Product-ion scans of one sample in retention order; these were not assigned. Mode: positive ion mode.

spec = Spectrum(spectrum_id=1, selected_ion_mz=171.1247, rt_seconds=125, mzs=np.array([110.0573, 126.0310, 130.9986, 141.0587, 153.0924, 155.1105, 155.1377, 168.9694, 169.0575, 169.0962, 169.1246]), intensities=np.array([36.69, 30.27, 32.10, 53.22, 37.62, 47.71, 46.78, 37.62, 40.36, 55.96, 100.00]))

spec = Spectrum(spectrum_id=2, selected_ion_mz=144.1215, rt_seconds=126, mzs=np.array([103.9583, 118.0603, 125.0233, 125.0923, 129.0607, 132.9442, 141.1391]), intensities=np.array([100.00, 22.83, 47.83, 42.38, 47.83, 46.73, 63.04]))

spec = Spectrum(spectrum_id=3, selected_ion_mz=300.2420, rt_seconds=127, mzs=np.array([97.9680, 125.0945, 133.0831, 137.0613, 138.0238, 149.0611, 159.0764, 169.0626, 195.1216, 204.7617, 211.0602, 257.2430, 259.0620, 283.1755]), intensities=np.array([47.51, 42.50, 38.33, 79.98, 35.01, 36.67, 39.16, 35.84, 65.82, 54.15, 40.84, 39.99, 57.52, 100.00]))

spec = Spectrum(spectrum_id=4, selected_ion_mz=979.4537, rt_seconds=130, mzs=np.array([186.0855, 318.0891, 395.0749, 449.0017, 454.1060, 480.1605, 501.1519, 502.1944, 503.1692, 626.1256, 632.0952, 765.0585, 815.1118, 922.0115]), intensities=np.array([24.24, 24.24, 24.24, 21.81, 35.16, 26.05, 100.00, 22.42, 28.49, 23.63, 28.49, 24.85, 22.42, 25.46]))

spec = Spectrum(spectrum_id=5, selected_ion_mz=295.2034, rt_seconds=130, mzs=np.array([107.0858, 136.0753, 137.0854, 142.1289, 152.0571, 166.9858, 185.0797, 223.0505, 235.0936, 253.1130, 257.2489, 280.1108, 284.0012, 293.2415]), intensities=np.array([45.83, 45.83, 35.84, 39.99, 35.01, 40.84, 33.33, 35.84, 37.50, 31.67, 30.83, 31.67, 39.99, 100.00]))

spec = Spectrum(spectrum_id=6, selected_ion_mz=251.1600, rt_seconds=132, mzs=np.array([83.9814, 125.0542, 134.9546, 175.1108, 187.0612, 189.0480, 221.0339, 222.9374, 225.9876, 232.0742, 233.1213, 249.0638, 251.1613]), intensities=np.array([83.31, 75.03, 97.90, 91.66, 89.62, 70.83, 89.62, 50.00, 12.50, 47.93, 100.00, 89.62, 75.03]))

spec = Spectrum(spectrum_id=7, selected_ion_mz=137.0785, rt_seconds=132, mzs=np.array([94.0435, 95.0842, 110.9736, 121.0609]), intensities=np.array([95.11, 100.00, 85.34, 68.28]))

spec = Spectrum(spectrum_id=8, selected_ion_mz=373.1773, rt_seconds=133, mzs=np.array([173.0316, 173.9621, 206.0565, 225.1122, 227.1711, 230.0326, 233.0791, 235.0093, 237.0915, 245.1319, 291.0132, 334.3708, 357.2045, 358.3790]), intensities=np.array([67.30, 96.14, 92.27, 76.91, 51.89, 100.00, 74.98, 59.61, 36.52, 74.98, 100.00, 80.73, 73.05, 36.52]))

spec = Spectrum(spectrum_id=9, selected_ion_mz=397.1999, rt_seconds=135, mzs=np.array([121.0282, 129.0992, 167.0719, 169.0550, 199.0780, 205.0440, 211.0893, 251.1228, 269.0352, 333.1352, 345.1151, 377.2556, 395.1207, 397.1988]), intensities=np.array([70.74, 46.35, 63.44, 48.80, 60.98, 30.49, 39.05, 65.89, 68.28, 100.00, 36.60, 37.82, 45.12, 53.68]))

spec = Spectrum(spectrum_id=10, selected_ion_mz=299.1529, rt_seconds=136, mzs=np.array([107.0159, 167.0656, 167.1428, 185.0880, 210.0580, 216.0535, 216.1266, 223.0537, 230.1806, 235.0612, 255.0991, 259.0612, 268.0703, 299.1493]), intensities=np.array([28.49, 28.49, 31.98, 31.40, 27.91, 29.66, 30.81, 29.08, 28.49, 28.49, 31.98, 100.00, 34.30, 68.02]))

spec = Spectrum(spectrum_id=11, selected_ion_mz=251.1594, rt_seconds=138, mzs=np.array([149.0949, 150.0514, 167.0269, 171.9963, 186.0459, 193.8641, 201.0648, 203.0716, 204.0359, 210.9413, 217.1060, 233.0394, 233.0849, 249.1031]), intensities=np.array([86.92, 68.12, 66.67, 91.33, 76.83, 59.42, 75.34, 100.00, 68.12, 81.17, 72.43, 63.75, 60.87, 63.75]))

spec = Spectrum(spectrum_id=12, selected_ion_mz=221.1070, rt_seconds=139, mzs=np.array([125.0698, 146.9979, 167.0989, 170.9773, 177.0492, 182.9443, 183.0816, 185.0796, 190.0728, 193.9805, 201.1975, 203.0252, 219.0634, 219.1102]), intensities=np.array([80.75, 76.93, 78.82, 80.75, 61.56, 40.38, 100.00, 67.31, 84.62, 98.07, 15.39, 61.56, 80.75, 82.69]))

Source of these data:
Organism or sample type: Homo sapiens
Acquired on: maXis
Material: skin swab
Method: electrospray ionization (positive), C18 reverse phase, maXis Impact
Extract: ethanol-water (1:1)
Clinical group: healthy
Dataset: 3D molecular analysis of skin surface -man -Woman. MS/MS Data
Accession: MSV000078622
